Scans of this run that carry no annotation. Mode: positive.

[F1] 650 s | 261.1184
81.0489 (54), 118.0664 (44), 178.9883 (41), 180.9882 (81), 194.8757 (49), 243.8882 (100), 259.0896 (38), 259.1231 (28), 259.2113 (38), 259.2835 (49)

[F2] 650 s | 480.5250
74.9457 (13), 141.0076 (15), 186.0839 (12), 242.9288 (13), 252.8836 (13), 290.9149 (10), 311.2838 (12), 326.2061 (13), 342.7772 (11), 357.2266 (10), 363.2249 (10), 365.3864 (15), 371.1687 (10), 401.1600 (10), 411.1186 (12), 412.9527 (11), 441.2970 (100), 442.2966 (26), 443.2930 (13), 474.0931 (15), 475.2856 (15), 477.3879 (15)

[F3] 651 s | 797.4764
184.0735 (13), 199.1331 (12), 226.9490 (21), 261.2172 (14), 286.1690 (12), 310.3054 (12), 335.2516 (16), 388.8516 (13), 430.9029 (17), 439.2760 (11), 456.8593 (11), 474.3836 (21), 498.3204 (13), 519.2924 (100), 519.4871 (12), 520.2941 (44), 709.5157 (11), 713.5464 (14), 740.4226 (11), 761.6221 (12), 772.7185 (10), 776.5990 (19), 780.5276 (11), 793.5358 (12), 794.5647 (20), 794.6251 (30), 795.5020 (15), 795.6196 (15)

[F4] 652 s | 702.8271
90.9790 (10), 135.8799 (9), 151.0375 (8), 156.1007 (9), 158.9630 (17), 209.0841 (10), 226.9539 (72), 284.8040 (9), 294.9363 (9), 301.0847 (9), 359.2163 (8), 362.9308 (20), 389.2640 (8), 399.7908 (9), 427.1067 (8), 430.9165 (100), 432.9037 (9), 446.7451 (10), 447.2290 (9), 447.3510 (17), 453.3357 (10), 498.9102 (12), 561.4030 (15), 566.8887 (31), 581.4502 (9), 634.8780 (16), 700.6345 (10), 700.9489 (8)

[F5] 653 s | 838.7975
146.9853 (11), 158.9655 (16), 184.0791 (20), 226.9510 (100), 227.9531 (10), 233.9104 (10), 347.0841 (14), 362.9258 (13), 403.0166 (11), 422.8931 (10), 430.9140 (33), 453.1111 (10), 485.2789 (11), 491.2595 (12), 527.3746 (10), 531.1381 (10), 566.8874 (43), 568.8973 (16), 635.8840 (11), 702.8636 (26), 710.4389 (13), 769.4747 (14), 770.8337 (11), 771.4996 (49), 772.5127 (26), 773.5021 (12), 836.5667 (15), 837.1088 (12)

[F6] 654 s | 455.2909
146.0745 (35), 213.1321 (38), 216.9176 (30), 252.8750 (30), 270.9242 (36), 280.3007 (31), 303.1875 (34), 303.9261 (37), 306.8964 (39), 312.1133 (46), 317.1554 (44), 320.8630 (30), 329.1629 (38), 349.2895 (30), 367.2074 (34), 371.1690 (67), 381.0496 (40), 388.8552 (32), 389.2046 (45), 413.1998 (32), 413.2599 (47), 419.3478 (100), 420.3641 (87), 434.6703 (45), 452.4750 (34), 452.7038 (38), 453.1605 (32), 453.2970 (39)

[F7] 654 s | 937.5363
164.0645 (17), 191.1763 (19), 226.9516 (62), 232.9492 (19), 320.9545 (19), 321.8647 (18), 362.9242 (23), 430.9174 (20), 456.3145 (18), 484.1346 (19), 495.2937 (19), 508.5727 (26), 522.6061 (45), 554.8198 (19), 625.1786 (18), 626.2689 (19), 631.4844 (19), 641.2643 (18), 657.3417 (100), 658.3533 (57), 659.3356 (32), 660.3489 (18), 661.2493 (17), 683.3604 (24), 773.5037 (19), 775.5207 (25), 798.5278 (25), 935.5483 (28)

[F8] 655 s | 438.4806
158.9605 (44), 185.8936 (87), 186.2284 (58), 212.2125 (68), 215.0983 (51), 226.0875 (70), 240.2661 (56), 242.2862 (100), 254.8822 (49), 268.3007 (76), 312.7894 (59), 315.1566 (51), 316.0042 (59), 366.0992 (51), 369.3049 (62), 371.1625 (48), 385.1875 (54), 407.2270 (66), 421.1925 (51), 435.3437 (96), 436.2180 (46)

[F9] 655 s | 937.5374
134.1087 (29), 158.9659 (30), 226.9510 (100), 295.0514 (28), 347.0992 (40), 362.9211 (69), 379.2384 (31), 421.2906 (28), 430.9152 (72), 465.0167 (32), 522.3095 (39), 522.5897 (70), 533.0805 (28), 612.1464 (28), 631.3231 (39), 632.3262 (36), 634.8784 (38), 655.3330 (93), 657.3505 (54), 685.3768 (37), 685.4344 (28), 709.3761 (35), 775.5200 (33), 776.5481 (59), 793.1790 (29), 797.5090 (28), 797.5795 (31), 887.5521 (34)

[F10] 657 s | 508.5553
171.0567 (56), 190.9653 (52), 202.1247 (48), 226.9589 (60), 256.2976 (80), 261.1741 (46), 262.8719 (45), 270.3066 (50), 282.1542 (71), 285.3346 (71), 306.8942 (54), 338.1739 (46), 346.7885 (52), 351.1645 (55), 359.1608 (52), 364.4340 (61), 373.1248 (50), 376.8748 (51), 423.1276 (50), 430.9169 (65), 437.2319 (49), 439.2317 (52), 439.8075 (51), 441.2940 (100), 464.5457 (55), 497.8025 (56), 505.3367 (50), 506.3109 (66)

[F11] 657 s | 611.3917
135.0810 (43), 173.1558 (50), 183.1401 (48), 200.9541 (83), 205.0154 (44), 226.9523 (82), 282.3133 (74), 321.2697 (64), 332.0932 (41), 428.2315 (63), 479.1139 (44), 496.8527 (51), 503.3730 (49), 563.7034 (48), 576.3878 (60), 577.3464 (49), 593.1380 (60), 595.4814 (50), 607.5032 (44), 607.5546 (70), 607.8761 (42), 608.4067 (100), 608.5670 (67), 608.6222 (57), 608.6722 (47), 609.3486 (47), 609.4473 (49), 609.5709 (41)

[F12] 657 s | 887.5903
158.9688 (7), 184.1191 (7), 195.1046 (8), 217.1175 (8), 226.9537 (8), 315.1578 (8), 346.2847 (8), 362.9310 (7), 454.4903 (7), 455.3153 (100), 455.5134 (9), 456.3184 (37), 457.3172 (10), 458.2657 (7), 461.2871 (9), 494.5693 (7), 496.5865 (7), 522.6290 (7), 565.3159 (7), 609.4326 (7), 717.4710 (7), 799.5777 (7), 823.6633 (7), 834.2978 (7), 853.6025 (7), 885.4871 (8), 885.6434 (7), 885.7063 (16)

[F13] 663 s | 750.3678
161.1003 (6), 176.1479 (7), 226.9547 (10), 244.2114 (7), 246.1466 (9), 247.2031 (7), 261.1115 (7), 270.3213 (7), 277.2995 (6), 320.8648 (13), 350.3871 (8), 447.8959 (8), 455.3153 (10), 467.2676 (9), 469.2776 (7), 577.4147 (7), 654.3370 (7), 679.0223 (9), 694.3585 (9), 709.3799 (100), 710.3799 (36), 711.3812 (62), 712.3867 (10), 732.5031 (8), 746.8419 (29), 747.4929 (19), 747.8478 (24), 748.8546 (17)

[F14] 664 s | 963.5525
148.9338 (41), 226.9510 (85), 252.8774 (41), 270.9994 (42), 294.0464 (44), 311.2382 (41), 342.2138 (41), 352.8932 (55), 371.1573 (41), 402.1493 (41), 430.9156 (44), 519.2832 (50), 522.5855 (53), 567.4398 (53), 657.3907 (41), 681.3420 (41), 685.3793 (85), 686.3886 (59), 874.8241 (46), 879.4807 (83), 919.4808 (100), 920.4944 (85), 932.7452 (46), 960.6518 (42), 961.4854 (53), 961.5451 (64), 961.5850 (84), 961.8120 (41)

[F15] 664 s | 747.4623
200.9524 (9), 235.0894 (8), 264.2405 (8), 269.8637 (8), 283.2437 (8), 333.1975 (7), 336.9287 (8), 406.2585 (8), 422.3235 (8), 430.9065 (14), 432.2957 (8), 467.2674 (15), 472.9933 (8), 522.3242 (8), 522.5946 (13), 627.4246 (8), 654.3377 (11), 661.5151 (8), 680.6264 (8), 693.3442 (11), 709.3787 (100), 710.3819 (36), 711.3817 (28), 712.3659 (9), 714.9429 (7), 743.4628 (8), 744.8277 (15), 745.8290 (13)

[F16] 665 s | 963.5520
148.9256 (47), 158.9631 (27), 226.9525 (57), 227.9493 (31), 232.9462 (27), 242.9260 (27), 320.8683 (30), 329.1246 (30), 345.0276 (59), 365.0940 (26), 455.3062 (38), 522.5928 (34), 596.8544 (27), 643.2693 (30), 681.3524 (44), 686.3662 (31), 727.3858 (33), 752.9741 (28), 760.8257 (36), 768.3761 (33), 770.8938 (37), 785.9135 (28), 789.2031 (27), 889.7279 (29), 897.4871 (54), 919.4789 (100), 920.4836 (34), 946.7112 (28)

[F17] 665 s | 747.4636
105.0722 (6), 185.0377 (6), 226.9542 (8), 227.9613 (6), 268.8449 (6), 289.1630 (6), 294.1081 (6), 373.2080 (6), 445.2694 (6), 467.2702 (11), 469.1885 (6), 494.2815 (8), 494.5511 (6), 495.2879 (10), 585.4541 (6), 628.1833 (6), 676.5885 (6), 709.3785 (100), 710.3828 (32), 711.3865 (20), 712.3879 (7), 727.4985 (6), 741.5656 (6), 744.8283 (10), 745.4185 (14), 745.5126 (10), 745.5841 (7), 745.8368 (13)

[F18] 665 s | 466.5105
156.1826 (68), 158.9657 (71), 226.9558 (80), 242.2720 (72), 264.9207 (68), 291.2447 (60), 301.1017 (85), 301.1742 (62), 352.7874 (58), 367.1656 (54), 368.3946 (54), 388.8594 (60), 428.1517 (63), 449.1878 (57), 463.2751 (62), 463.7858 (95), 464.2543 (51), 464.3071 (100)

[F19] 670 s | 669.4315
146.1220 (42), 153.1335 (23), 188.0277 (25), 226.9523 (100), 227.9554 (21), 235.1291 (25), 243.1713 (23), 283.2609 (41), 284.2747 (22), 295.9508 (24), 344.8703 (21), 362.9239 (94), 393.3109 (22), 430.9109 (29), 431.9406 (24), 543.3763 (27), 579.3068 (24), 583.4070 (27), 639.0696 (24), 653.4736 (21), 665.4446 (21), 666.4486 (28), 666.7990 (22), 666.9887 (38), 667.1152 (25), 667.4253 (29), 667.4955 (61), 667.5558 (32)

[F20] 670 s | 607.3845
177.0158 (8), 200.9459 (7), 209.1243 (8), 226.9516 (10), 254.2849 (7), 266.8419 (8), 325.1113 (7), 337.1379 (7), 353.2774 (8), 368.1809 (9), 404.9165 (9), 472.8209 (7), 494.6000 (8), 501.4264 (7), 522.5818 (11), 539.4269 (100), 539.5906 (8), 540.4290 (20), 540.8566 (8), 543.3947 (7), 558.5065 (10), 561.4134 (19), 561.6244 (7), 562.4153 (19), 576.3801 (7), 603.4288 (7), 605.2890 (12), 605.4247 (24)

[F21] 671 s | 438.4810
142.1728 (75), 185.8858 (76), 186.2414 (59), 214.2462 (59), 236.1494 (73), 265.1828 (76), 270.3085 (63), 270.3314 (64), 297.1258 (78), 320.8545 (63), 326.0803 (66), 335.1815 (83), 351.1328 (78), 358.0886 (68), 371.1587 (100), 372.1748 (81), 391.8157 (59), 406.2063 (78), 423.8340 (75), 436.3174 (44)

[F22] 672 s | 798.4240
158.9630 (8), 167.1145 (8), 195.0024 (8), 226.9520 (18), 252.8757 (11), 426.1403 (18), 466.2908 (8), 470.1297 (34), 471.1332 (8), 489.3417 (7), 498.9079 (8), 502.1578 (12), 503.1693 (12), 520.1675 (100), 521.1813 (21), 522.1636 (7), 567.4397 (7), 573.3098 (7), 592.8124 (7), 592.8636 (11), 593.4211 (8), 600.3986 (9), 660.7912 (8), 712.5267 (7), 712.7786 (8), 780.0762 (7), 795.4259 (7), 796.5515 (21)

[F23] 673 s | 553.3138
441.2172 (12), 442.2173 (3), 455.3146 (2), 497.2795 (100), 498.2815 (31), 499.2898 (8), 550.6248 (7), 551.3575 (5), 551.6291 (5)

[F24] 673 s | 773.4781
95.0873 (4), 174.1594 (4), 185.0429 (5), 201.0818 (6), 226.9517 (12), 243.0850 (11), 244.1743 (4), 309.2424 (15), 337.2741 (6), 400.2278 (4), 430.9140 (9), 471.2981 (6), 492.2614 (4), 493.2768 (100), 494.2805 (30), 495.2907 (9), 498.1811 (5), 498.8999 (6), 500.9041 (5), 520.3054 (4), 521.3094 (49), 521.3676 (5), 522.3101 (15), 523.3163 (7), 611.4737 (6), 770.6616 (4), 771.4921 (35), 771.6430 (4)

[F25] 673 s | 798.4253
226.9488 (21), 236.1524 (15), 253.0672 (14), 320.2344 (14), 392.2925 (14), 410.1104 (15), 411.0541 (15), 426.1437 (21), 452.1498 (14), 470.1346 (31), 471.1152 (14), 471.1429 (22), 472.1365 (14), 502.1593 (36), 503.1597 (16), 520.1621 (100), 521.1699 (24), 522.1735 (32), 566.8871 (21), 689.3614 (15), 712.5575 (13), 728.4533 (20), 734.5303 (13), 778.2928 (13), 795.5383 (17), 796.4741 (14), 796.5225 (29), 796.5741 (17)

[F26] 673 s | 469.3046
142.1609 (10), 149.1087 (10), 184.9590 (12), 189.0193 (11), 239.1807 (18), 265.2994 (10), 265.9618 (17), 306.7532 (11), 323.2259 (14), 329.1711 (14), 336.9326 (12), 353.8044 (14), 368.2031 (17), 394.3410 (10), 395.1081 (11), 395.4246 (10), 438.7999 (14), 465.0367 (12), 466.1705 (10), 466.3295 (11), 466.3767 (13), 466.5332 (100), 467.1851 (10), 467.3174 (9), 467.5355 (56), 467.7919 (14)

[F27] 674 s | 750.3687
497.3069 (2), 589.4895 (2), 693.3445 (6), 694.3490 (3), 695.3413 (3), 709.3812 (100), 710.3842 (35), 711.3807 (46), 712.3822 (19), 713.3889 (5), 733.5556 (2), 746.8474 (3), 747.4978 (11), 748.5040 (4)

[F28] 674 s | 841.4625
95.0536 (2), 184.0733 (4), 226.9519 (4), 239.2396 (2), 281.0623 (3), 299.0713 (3), 309.2429 (3), 471.2987 (2), 493.2767 (13), 494.2822 (5), 521.3104 (8), 522.3160 (4), 566.8940 (4), 567.9195 (2), 573.4822 (2), 594.6346 (2), 634.8904 (2), 702.8728 (3), 773.5176 (100), 774.5245 (50), 775.5219 (14), 776.5262 (3), 795.4963 (3), 796.5067 (6), 837.5648 (2), 838.5606 (4), 839.5673 (3), 839.6689 (3)

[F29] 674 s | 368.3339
49.9898 (9), 101.0598 (9), 144.1040 (9), 153.1679 (7), 201.0982 (7), 220.7742 (7), 238.1143 (7), 240.2658 (8), 279.1925 (6), 280.2976 (7), 282.1165 (8), 282.2068 (10), 282.3165 (100), 283.3191 (8), 298.3075 (7), 308.3275 (13), 309.3351 (6), 322.3111 (10), 325.3266 (6), 326.3435 (45), 327.3383 (14), 327.3651 (10), 328.8142 (7), 365.6724 (8), 366.1389 (6)

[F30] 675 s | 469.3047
118.0082 (21), 219.0624 (18), 226.9619 (20), 241.2663 (16), 265.9686 (19), 329.1832 (15), 329.3052 (16), 330.1762 (17), 345.1326 (19), 370.3569 (15), 433.2113 (21), 437.5009 (16), 440.4155 (17), 451.4728 (16), 458.1874 (17), 466.3216 (26), 466.5341 (100), 466.6827 (17), 467.3214 (16), 467.5381 (78)

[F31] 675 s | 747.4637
491.2596 (12), 492.2660 (2), 494.5612 (2), 497.3071 (4), 693.3493 (4), 694.3467 (2), 695.3392 (2), 709.3798 (100), 710.3822 (35), 711.3783 (23), 744.8386 (2)

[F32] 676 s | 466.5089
127.0273 (78), 165.0717 (97), 183.0852 (68), 230.9061 (68), 239.1375 (75), 241.1421 (73), 242.2882 (54), 259.1791 (85), 352.8100 (100), 361.7924 (64), 378.1990 (78), 421.2114 (71), 463.3118 (71), 463.3770 (71), 463.7841 (85), 464.2085 (86), 464.2600 (81), 464.3011 (85), 464.5198 (90)

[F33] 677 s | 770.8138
158.9677 (43), 195.0005 (24), 217.1865 (38), 226.9506 (100), 235.2041 (39), 305.1689 (36), 322.7891 (24), 337.2757 (30), 417.0064 (28), 430.9127 (31), 431.9145 (42), 471.2986 (24), 491.2585 (67), 493.2733 (66), 494.2744 (27), 495.2929 (99), 498.9012 (91), 519.2916 (62), 521.3092 (41), 522.3107 (46), 523.3233 (42), 566.8875 (49), 590.4783 (38), 634.8749 (28), 701.3970 (35), 702.8613 (31), 768.5144 (41), 768.5598 (51)

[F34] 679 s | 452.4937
155.0824 (71), 183.0178 (46), 184.2044 (67), 187.0760 (59), 188.9808 (62), 225.0912 (46), 226.9550 (53), 315.1791 (61), 352.8052 (54), 385.1699 (46), 385.1826 (41), 409.0588 (57), 410.2995 (46), 413.2597 (100), 414.2718 (59), 416.7140 (53), 449.3577 (50), 450.2545 (49), 450.3770 (49), 450.5014 (58)

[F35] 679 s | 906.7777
166.1407 (8), 226.9514 (30), 283.2601 (13), 305.1620 (12), 320.8612 (8), 362.9305 (16), 404.2508 (8), 430.9099 (17), 491.2593 (15), 523.3292 (10), 525.3045 (8), 538.2551 (12), 565.2450 (13), 566.8940 (14), 567.8916 (9), 582.4229 (8), 702.8589 (14), 771.8464 (9), 773.5158 (100), 773.6296 (9), 774.5229 (32), 775.5118 (15), 776.5219 (13), 838.5231 (8), 863.4756 (9), 903.5496 (16), 903.6192 (14), 904.5667 (11)

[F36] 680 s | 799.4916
123.0900 (58), 125.0586 (44), 159.0679 (41), 219.1027 (44), 221.1372 (45), 226.9490 (69), 236.1519 (40), 287.9820 (44), 306.9268 (44), 315.1964 (46), 336.9282 (47), 337.2760 (42), 365.1383 (52), 415.2480 (47), 464.2677 (46), 486.1802 (43), 497.3148 (57), 502.1465 (45), 519.2869 (59), 521.1590 (43), 521.3076 (100), 522.5918 (41), 524.9070 (41), 675.4062 (50), 711.5068 (64), 713.5172 (45), 796.5039 (48), 797.6392 (45)

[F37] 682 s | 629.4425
107.0870 (45), 109.1024 (33), 122.0943 (39), 132.1061 (35), 142.9363 (100), 153.0470 (31), 175.0588 (35), 185.1403 (31), 241.1917 (31), 247.1282 (35), 257.1774 (31), 259.0735 (37), 279.1521 (34), 288.9427 (35), 354.8983 (31), 362.9258 (36), 365.2913 (31), 365.7897 (33), 498.8973 (35), 517.4026 (36), 528.2512 (39), 604.4137 (34), 610.5157 (35), 626.6470 (52), 627.3768 (32), 627.4605 (80), 627.5011 (58), 627.5558 (33)

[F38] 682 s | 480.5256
215.2611 (67), 226.2574 (59), 242.2778 (56), 247.1157 (60), 297.0915 (51), 327.1161 (50), 346.8127 (51), 352.6934 (57), 384.7724 (63), 440.3104 (63), 441.2881 (46), 451.7935 (71), 477.3488 (57), 477.4771 (63), 478.4954 (100), 478.5493 (59), 478.7935 (64)

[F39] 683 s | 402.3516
119.0831 (56), 132.0813 (80), 133.0735 (47), 133.0896 (46), 150.0486 (71), 150.0917 (68), 151.1036 (49), 161.1185 (48), 183.1181 (53), 193.0883 (49), 221.1590 (44), 235.0258 (47), 265.9599 (49), 291.0548 (69), 323.2589 (44), 333.1558 (61), 399.3183 (100), 400.3065 (55)

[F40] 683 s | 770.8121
108.0827 (23), 147.1158 (20), 158.9645 (20), 177.1271 (19), 226.9523 (100), 228.9573 (20), 294.0504 (28), 327.2285 (21), 362.9290 (32), 417.0089 (28), 419.3114 (20), 430.9081 (35), 432.9135 (20), 447.9111 (22), 470.8326 (20), 492.2672 (35), 493.2750 (25), 498.9054 (41), 522.5972 (21), 523.3205 (31), 566.8809 (34), 566.9108 (36), 634.8671 (29), 702.4093 (20), 702.8713 (22), 754.3353 (21), 756.5179 (21), 768.7300 (20)

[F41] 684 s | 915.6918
150.1291 (2), 226.9494 (2), 265.1122 (2), 301.1677 (2), 305.9041 (2), 316.1456 (4), 351.1039 (2), 352.2610 (3), 406.3879 (2), 466.5285 (3), 467.8319 (2), 469.3658 (100), 470.3679 (38), 471.3778 (7), 473.1290 (2), 532.1663 (2), 536.4723 (2), 598.3829 (3), 631.3278 (8), 632.3362 (2), 753.5978 (3), 783.4409 (3), 895.4074 (2), 911.5737 (5), 912.6075 (3), 913.5823 (35), 913.6960 (6), 913.9882 (2)

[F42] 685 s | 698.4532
158.9669 (27), 171.0016 (25), 191.0638 (23), 226.9520 (100), 246.1850 (22), 249.1636 (22), 253.1566 (22), 264.1312 (22), 311.2987 (22), 335.1823 (27), 362.9213 (37), 403.1886 (21), 430.9196 (44), 488.3178 (24), 498.9053 (37), 566.8864 (59), 567.3745 (37), 568.3627 (52), 601.4003 (23), 614.9907 (21), 629.4835 (43), 631.4731 (23), 665.4384 (21), 695.2386 (23), 695.4904 (38), 696.4915 (34), 696.6154 (39), 696.6495 (42)

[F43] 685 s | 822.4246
184.0748 (8), 226.9485 (14), 236.1505 (6), 309.1281 (6), 310.1306 (7), 381.1210 (6), 450.1463 (19), 451.1383 (6), 453.1174 (6), 455.1354 (6), 456.1470 (24), 457.1457 (9), 472.3480 (6), 482.1646 (8), 482.3139 (6), 484.1458 (16), 485.1523 (8), 494.1335 (9), 495.1352 (6), 510.3417 (6), 516.1790 (9), 517.1805 (8), 526.1531 (10), 544.1676 (100), 545.1719 (27), 546.1694 (10), 693.3640 (9), 820.6008 (8)

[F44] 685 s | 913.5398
110.1024 (20), 124.0859 (22), 187.1441 (21), 202.2594 (20), 226.9570 (34), 228.9565 (22), 273.1460 (21), 357.2038 (21), 440.3560 (23), 469.3638 (100), 469.4297 (20), 470.3683 (51), 494.5645 (24), 536.3275 (20), 566.1456 (21), 631.3257 (98), 632.3315 (28), 659.3600 (57), 660.3976 (33), 685.3811 (32), 686.4050 (29), 773.5231 (22), 774.5095 (25), 783.4258 (37), 909.6264 (25), 909.6729 (22), 911.5824 (23), 911.8381 (37)

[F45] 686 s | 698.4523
139.0434 (35), 155.1072 (39), 158.9635 (47), 177.1054 (39), 189.0930 (37), 195.0923 (37), 226.9513 (92), 241.0926 (47), 253.1303 (35), 294.9453 (48), 332.1819 (48), 361.2361 (35), 362.9263 (45), 370.9614 (39), 430.2329 (35), 430.9102 (58), 498.9485 (40), 527.3318 (37), 566.8881 (70), 567.3559 (83), 609.4290 (40), 629.4688 (100), 631.4605 (58), 639.5006 (37), 669.4763 (48), 695.4952 (63), 696.5176 (42), 696.6358 (36)

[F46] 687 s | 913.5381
121.0998 (30), 129.0921 (28), 158.9589 (53), 209.1894 (30), 226.9542 (66), 251.1893 (28), 286.2417 (29), 294.9264 (40), 305.0917 (35), 430.9146 (35), 469.3649 (90), 472.1219 (35), 571.3557 (30), 607.8950 (30), 631.3265 (34), 657.3411 (34), 659.3556 (41), 685.3766 (44), 751.5134 (100), 773.5107 (34), 774.5016 (30), 777.0192 (30), 909.5731 (41), 909.6649 (37), 909.8165 (33), 910.5527 (54), 911.6447 (35), 911.8571 (31)

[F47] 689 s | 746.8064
147.0861 (3), 195.0059 (3), 200.9536 (5), 225.1388 (3), 236.9056 (3), 315.1895 (4), 362.9358 (3), 390.3351 (3), 423.2556 (3), 448.8954 (4), 471.3467 (3), 477.3479 (3), 494.5571 (5), 554.3684 (3), 629.0944 (3), 638.4686 (3), 647.4310 (3), 693.3406 (8), 694.3480 (5), 695.3352 (5), 709.3776 (100), 710.2277 (3), 710.3791 (46), 710.9754 (4), 711.3746 (17), 743.5317 (6), 744.5580 (3), 744.8339 (15)

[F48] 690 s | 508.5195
135.0776 (29), 137.9517 (39), 144.1416 (34), 186.1849 (27), 223.1065 (27), 226.9526 (73), 235.1252 (32), 256.2620 (100), 256.2948 (26), 257.2695 (28), 270.3142 (35), 284.2968 (58), 285.3054 (90), 302.1926 (34), 339.0354 (37), 340.3518 (35), 355.3660 (27), 373.1449 (28), 417.3634 (34), 425.6826 (36), 439.1707 (34), 441.2931 (27), 459.2126 (29), 469.3342 (30), 493.6996 (27), 500.8982 (31), 505.3041 (31), 506.5556 (30)

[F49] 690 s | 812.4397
147.1221 (14), 192.1178 (19), 226.9509 (20), 240.1289 (16), 291.1888 (15), 359.1277 (14), 361.2315 (17), 375.2623 (18), 378.1865 (17), 426.1501 (28), 470.1317 (53), 471.1342 (21), 472.1377 (34), 498.9091 (24), 502.1638 (39), 503.1501 (16), 534.1816 (100), 535.1890 (60), 538.8920 (16), 541.8853 (15), 558.4191 (16), 585.4419 (29), 673.5037 (15), 768.7534 (15), 809.4478 (17), 809.5191 (27), 809.8066 (17), 810.4351 (22)

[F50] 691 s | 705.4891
150.0769 (22), 158.9642 (76), 161.0558 (29), 179.0995 (20), 226.9504 (100), 249.1116 (19), 287.1311 (18), 360.2635 (18), 362.9210 (45), 371.2018 (24), 430.9118 (63), 431.9169 (40), 473.3906 (49), 496.3869 (20), 497.3647 (18), 498.8936 (38), 514.4216 (26), 551.3231 (38), 565.2114 (28), 566.8763 (37), 567.3710 (19), 569.4492 (22), 574.4413 (20), 639.4986 (22), 662.5159 (18), 669.4728 (24), 674.5157 (23), 703.4971 (24)

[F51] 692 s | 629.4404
119.0845 (15), 127.1121 (11), 147.0785 (12), 151.1100 (9), 158.9598 (11), 184.0364 (10), 219.1348 (9), 223.0974 (11), 241.1815 (10), 299.1918 (10), 301.1242 (10), 301.1761 (11), 313.2027 (12), 313.3260 (13), 315.1923 (10), 371.2286 (10), 436.3212 (9), 515.4558 (14), 548.6139 (10), 550.4894 (10), 562.3430 (10), 595.3546 (10), 612.5656 (9), 625.6555 (10), 626.3207 (10), 626.4698 (18), 627.3677 (17), 627.4543 (100)

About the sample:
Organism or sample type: Cyanobacteria
Acquired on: maXis
Preparation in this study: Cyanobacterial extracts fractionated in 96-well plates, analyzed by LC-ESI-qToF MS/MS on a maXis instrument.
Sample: method: LC-ESI-qToF MS/MS, maXis
Dataset: Cyanobacteria
